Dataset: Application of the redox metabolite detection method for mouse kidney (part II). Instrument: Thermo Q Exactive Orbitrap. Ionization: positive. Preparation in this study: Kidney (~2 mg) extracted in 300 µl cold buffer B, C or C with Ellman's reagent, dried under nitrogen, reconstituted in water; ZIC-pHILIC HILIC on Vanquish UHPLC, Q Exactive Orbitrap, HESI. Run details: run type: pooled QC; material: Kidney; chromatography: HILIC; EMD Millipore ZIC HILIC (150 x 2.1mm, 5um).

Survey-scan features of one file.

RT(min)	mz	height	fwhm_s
1.98	77.950	4.0e5	15
2.00	813.683	1.0e6	42
2.00	583.324	7.8e5	16
2.00	526.314	4.2e5	10
2.03	568.340	3.8e6	15
2.03	526.293	2.2e6	15
2.03	454.389	1.2e6	15
2.03	452.373	9.2e5	16
2.03	601.335	6.3e5	16
2.03	472.342	4.0e5	20
2.05	524.371	3.6e7	18
2.05	426.358	6.1e6	16
2.05	544.340	3.9e6	16
2.05	428.374	3.5e6	16
2.05	448.342	2.6e6	15
2.05	546.355	1.4e6	16
2.05	502.293	9.8e5	15
2.05	552.403	8.5e5	16
2.05	228.196	6.6e5	31
2.05	538.387	5.5e5	19
2.05	483.328	4.9e5	13
2.05	184.073	4.4e5	34
2.07	74.096	2.2e7	23
2.07	522.356	8.8e6	16
2.07	125.015	1.3e6	4
2.07	331.205	4.6e5	9
2.07	508.376	4.6e5	18
2.12	240.106	2.5e6	6
2.12	427.361	1.7e6	18
2.12	480.309	8.0e5	15
2.12	236.149	6.7e5	9
2.12	219.122	5.4e5	9
2.15	496.340	8.6e7	16
2.15	520.340	1.2e7	16
2.15	400.342	1.2e7	16
2.15	424.342	3.6e6	18
2.15	482.361	3.4e6	18
2.15	523.359	3.0e6	16
2.15	398.326	2.3e6	16
2.15	482.324	1.6e6	20
2.15	454.293	1.3e6	16
2.15	510.356	1.2e6	13
2.15	494.324	9.5e5	15
2.15	113.060	7.2e5	15
2.15	534.296	6.0e5	12
2.15	252.078	5.9e5	10
2.15	88.177	5.2e5	10
2.15	542.323	4.7e5	16
2.17	518.322	1.4e6	21
2.17	241.094	8.0e5	15
2.17	396.311	7.5e5	13
2.17	239.090	6.7e5	13
2.17	613.351	4.5e5	13
2.20	238.099	6.9e8	13
2.20	239.097	2.9e6	13
2.20	220.088	1.5e6	13
2.20	235.090	7.7e5	16
2.22	115.054	6.8e5	12
2.25	125.015	8.6e6	16
2.25	179.062	3.7e6	16
2.25	372.311	2.2e6	15
2.25	370.295	7.9e5	13
2.25	163.031	5.9e5	13
2.25	189.047	4.1e5	16
2.27	368.280	4.5e5	10
2.32	224.084	1.1e8	12
2.32	207.057	1.0e7	16
2.32	343.295	1.9e6	10
2.32	400.116	7.9e5	10
2.32	344.279	6.3e5	12
2.32	300.289	6.1e5	21
2.34	74.097	1.8e7	10
2.37	254.094	1.1e7	19
2.37	135.102	2.8e6	9
2.37	253.100	1.9e6	10
2.37	251.085	8.4e5	9
2.37	152.128	6.8e5	12
2.37	304.248	5.0e5	10
2.37	725.557	4.1e5	44
2.39	188.074	2.8e6	7
2.39	218.138	5.1e5	10
2.39	218.066	4.7e5	9
2.42	230.139	1.1e6	6
2.42	316.248	5.1e5	10
2.42	315.264	4.0e5	9
2.44	416.111	9.2e6	7
2.44	430.127	2.8e6	7
2.44	619.164	1.2e6	15
2.44	223.052	8.2e5	13
2.44	174.113	8.0e5	7
2.44	226.144	7.3e5	6
2.44	400.152	5.9e5	7
2.47	239.066	6.5e6	7
2.47	461.169	1.3e6	6
2.47	284.197	1.1e6	13
2.47	192.159	9.8e5	6
2.47	172.097	7.0e5	7
2.47	216.123	6.4e5	6
2.47	231.170	5.3e5	7
2.47	438.093	5.1e5	6
2.47	131.049	4.7e5	6
2.47	206.081	4.2e5	6
2.49	241.082	2.4e6	16
2.49	288.217	1.2e6	6
2.49	239.139	9.7e5	36
2.49	287.233	5.5e5	6
2.49	416.147	5.1e5	9
2.49	285.063	4.0e5	6
2.52	242.075	5.4e6	16
2.57	240.078	1.7e7	16
2.59	74.096	1.6e7	19
2.59	237.106	3.6e6	16
2.59	195.123	3.1e6	13
2.59	243.079	7.4e5	18
2.59	195.057	4.2e5	13
2.61	221.111	1.2e8	19
2.61	222.109	7.5e5	16
2.64	144.982	1.6e6	144
2.66	221.102	9.8e5	19
2.69	167.082	8.1e5	12
2.69	194.081	5.5e5	18
2.79	240.060	4.4e5	22
2.81	238.063	1.3e6	21
2.89	151.097	3.6e6	13
2.89	251.124	1.9e6	18
2.89	168.123	1.5e6	13
2.91	170.045	2.3e6	16
2.91	188.055	2.0e6	16
2.91	430.127	9.5e5	34
2.94	74.096	1.4e7	12
2.94	260.185	1.3e6	19
2.99	316.212	1.0e6	21
2.99	206.066	4.7e5	13
3.03	74.096	1.2e7	27
3.08	144.982	2.5e6	25
3.13	102.055	4.7e5	12
3.16	123.050	5.6e5	13
3.21	123.055	9.5e7	13
3.21	124.052	6.8e5	15
3.21	205.064	4.0e5	16
3.26	123.051	5.3e5	15
3.28	148.043	3.5e6	16
3.28	153.066	2.1e6	18
3.33	226.144	4.5e5	28
3.36	246.170	1.8e6	19
3.38	250.093	5.7e6	18
3.38	233.092	4.6e5	16
3.38	472.916	4.1e5	13
3.43	74.096	9.9e6	50
3.45	427.117	7.2e5	19
3.48	445.978	1.4e7	21
3.48	474.010	5.7e6	12
3.50	466.908	1.6e6	12
3.53	450.934	2.1e6	13
3.55	846.906	4.6e5	10
3.70	185.092	3.6e6	18
3.80	113.071	4.0e5	16
3.82	442.037	3.2e6	23
3.82	378.969	4.5e5	25
3.84	414.006	1.1e8	23
3.84	809.979	3.1e6	17
3.92	232.154	8.1e6	22
3.92	413.977	7.1e5	23
3.94	257.076	2.2e6	23
3.94	491.983	4.9e5	32
3.97	150.112	1.1e6	17
3.99	435.939	7.2e5	38
4.01	418.961	1.2e7	33
4.01	814.934	7.2e6	35
4.06	434.935	4.6e6	38
4.06	436.931	6.2e5	38
4.06	189.123	5.3e5	23
4.09	191.048	4.8e6	19
4.09	172.097	9.1e5	22
4.09	190.107	7.1e5	79
4.09	210.043	4.1e5	19
4.16	268.104	5.0e7	20
4.16	269.101	6.5e5	19
4.18	134.027	1.8e6	18
4.18	180.087	1.1e6	32
4.21	217.118	6.4e5	22
4.21	836.916	5.0e5	28
4.23	275.015	1.1e6	22
4.31	220.118	8.9e6	24
4.31	74.096	7.0e6	18
4.33	257.113	1.2e6	22
4.45	440.944	4.6e5	78
4.48	284.197	7.0e5	67
4.48	139.050	5.9e5	19
4.48	289.055	5.2e5	21
4.50	136.062	9.4e6	13
4.50	176.092	5.8e5	22
4.50	334.113	5.7e5	19
4.58	74.097	6.4e6	15
4.58	144.982	2.0e6	74
4.70	416.111	5.6e5	28
4.78	114.066	6.1e6	19
4.78	218.139	5.5e6	22
4.82	141.066	7.7e5	22
4.90	158.118	5.1e6	10
4.90	413.138	7.2e5	24
4.92	166.086	1.2e7	21
4.92	137.046	5.8e6	4
4.92	120.081	3.3e6	21
4.92	176.114	1.4e6	19
5.00	113.035	6.0e5	19
5.00	159.121	4.8e5	22
5.05	427.074	1.5e6	24
5.05	302.125	4.7e5	12
5.10	137.040	5.5e5	10
5.15	137.046	1.0e8	10
5.15	159.028	6.3e6	9
5.17	74.096	6.2e6	25
5.20	182.104	9.7e6	21
5.20	138.043	1.7e6	21
5.20	148.060	9.0e5	61
5.20	137.051	6.7e5	22
5.20	240.109	4.8e5	30
5.20	362.086	4.0e5	25
5.22	138.049	6.6e6	21
5.22	273.084	6.8e5	16
5.22	137.041	6.0e5	15
5.25	137.040	9.4e5	13
5.25	137.053	4.9e5	15
5.32	159.028	9.1e6	16
5.32	295.066	5.0e6	19
5.32	175.002	2.5e6	16
5.42	74.096	5.5e6	46
5.44	268.140	6.1e5	13
5.52	121.072	2.0e6	16
5.54	262.165	3.2e6	21
5.54	217.068	1.0e6	16
5.57	144.102	1.5e7	19
5.57	132.102	7.6e6	21
5.57	86.096	1.1e6	21
5.62	271.140	6.0e5	24
5.69	76.076	6.1e5	9
5.72	184.058	1.1e6	19
5.74	204.044	1.3e6	134
5.74	407.185	5.4e5	19
5.77	76.076	6.4e5	10
5.77	206.040	6.2e5	19
5.79	162.076	1.1e8	16
5.79	130.050	8.7e6	10
5.79	116.071	3.7e6	16
5.79	145.050	2.9e6	16
5.79	198.087	6.7e5	15
5.79	204.113	6.6e5	15
5.79	219.098	4.0e5	12
5.82	119.086	6.7e5	81
5.84	144.982	1.4e6	15
5.84	162.083	5.3e5	19
5.87	430.157	3.7e6	15
5.87	84.044	1.0e6	18
5.89	204.123	9.5e7	21
5.89	575.125	8.6e5	18
5.92	118.081	1.1e6	18
5.92	118.079	4.2e5	21
5.94	269.088	3.5e7	21
5.94	559.151	3.7e6	18
5.94	204.133	6.4e5	15
5.94	537.169	6.3e5	15
5.94	373.061	4.0e5	16
5.96	137.046	5.6e7	21
5.96	291.070	1.6e7	27
5.96	314.146	5.8e6	21
5.99	307.044	6.8e6	27
5.99	138.043	8.1e5	21
5.99	204.134	6.1e5	15
5.99	372.151	4.9e5	15
5.99	130.086	4.8e5	22
6.01	118.086	4.4e8	9
6.01	132.102	4.5e6	15
6.01	139.119	7.2e5	18
6.06	118.082	3.1e6	15
6.06	119.083	1.7e6	19
6.06	118.120	9.4e5	15
6.06	118.095	4.4e5	18
6.11	118.086	4.7e8	12
6.11	235.165	2.8e6	15
6.14	133.032	9.8e5	21
6.16	150.058	7.0e6	19
6.16	118.083	2.8e6	12
6.16	118.091	2.6e6	13
6.16	156.072	8.8e5	21
6.16	118.094	7.1e5	15
6.19	120.091	1.6e6	10
6.19	118.052	1.1e6	10
6.24	205.097	3.0e6	19
6.24	189.087	1.7e6	18
6.24	188.071	1.4e6	19
6.26	248.149	8.0e6	18
6.29	393.169	5.2e5	18
6.36	138.055	7.5e6	7
6.39	74.097	3.9e6	6
6.39	139.050	5.0e5	21
6.44	130.159	2.0e6	317
6.46	138.055	1.0e7	10
6.54	113.000	5.8e5	19
6.56	187.037	1.5e6	18
6.56	157.061	1.1e6	19
6.56	222.097	5.0e5	21
6.59	204.087	1.1e6	21
6.59	244.079	8.1e5	31
6.66	74.097	4.0e6	7
6.71	261.144	5.1e5	28
6.76	74.097	3.8e6	7
6.86	152.057	4.8e5	46
6.96	104.071	1.7e6	27
6.96	155.010	1.2e6	18
6.98	74.097	4.1e6	12
6.98	257.074	5.1e5	19
7.03	128.954	4.0e5	93
7.06	170.093	2.9e7	21
7.06	130.086	1.1e6	21
7.06	120.066	9.7e5	27
7.08	304.175	1.6e6	16
7.08	124.087	1.3e6	22
7.08	72.081	5.8e5	18
7.18	449.032	3.4e6	24
7.21	244.094	1.1e6	18
7.23	471.014	6.5e5	25
7.26	786.165	1.4e6	16
7.26	284.099	1.4e6	19
7.26	306.081	7.5e5	22
7.33	394.164	6.6e5	16
7.36	74.097	4.0e6	9
7.43	122.084	2.9e6	19
7.43	556.083	9.0e5	16
7.43	133.061	7.6e5	18
7.43	115.050	5.2e5	18
7.43	155.043	4.4e5	16
7.43	70.065	4.4e5	18
7.46	116.071	2.1e7	19
7.51	160.097	8.0e5	18
7.51	136.076	4.7e5	19
7.53	182.081	5.1e6	19
7.56	165.055	7.4e5	19
7.56	192.108	6.5e5	19
7.58	189.123	9.8e5	16
7.58	236.014	7.2e5	22
7.58	175.058	5.5e5	18
7.58	198.089	4.2e5	18
7.66	162.112	4.1e6	4
7.71	146.081	9.5e5	18
7.73	143.082	2.5e6	18
7.76	209.003	5.0e5	18
7.78	161.092	1.1e6	16
7.81	376.027	3.2e6	33
7.81	371.113	2.5e6	16
7.81	304.139	1.8e6	15
7.81	398.009	9.3e5	37
7.81	147.022	4.6e5	28
7.86	290.160	2.2e6	15
7.91	162.112	3.3e8	9
7.95	162.120	2.3e6	16
7.95	162.103	1.1e6	18
7.95	162.059	5.4e5	9
7.95	162.124	4.2e5	18
7.98	74.096	4.9e6	42
7.98	162.107	2.6e6	9
7.98	162.106	2.4e6	15
7.98	163.110	1.2e6	16
8.00	160.133	3.7e7	16
8.00	162.167	7.4e5	15
8.03	146.118	6.6e6	16
8.03	385.129	6.3e6	16
8.03	162.101	4.5e5	18
8.05	175.108	4.7e6	16
8.05	362.969	1.1e6	22
8.05	340.987	7.4e5	13
8.05	247.129	5.4e5	13
8.05	637.004	4.8e5	15
8.08	166.053	5.1e5	16
8.08	300.994	4.4e5	18
8.10	319.005	2.0e7	18
8.10	129.066	9.7e5	15
8.10	343.161	5.1e5	13
8.13	259.092	1.3e6	15
8.13	247.058	9.6e5	15
8.13	365.174	5.6e5	15
8.13	261.144	5.4e5	13
8.13	365.143	4.0e5	16
8.23	192.050	1.4e6	36
8.23	574.095	1.4e6	13
8.23	314.182	8.3e5	13
8.28	276.144	2.9e6	13
8.33	118.086	2.5e6	18
8.38	205.068	2.3e7	18
8.38	262.128	8.4e5	13
8.38	183.086	6.2e5	13
8.38	221.042	5.2e5	18
8.38	309.042	4.5e5	18
8.48	128.953	4.3e5	27
8.50	248.113	8.1e5	13
8.53	241.129	2.8e6	16
8.53	200.103	5.5e5	18
8.58	263.074	4.7e5	18
8.58	174.087	4.2e5	19
8.62	214.032	9.1e5	28
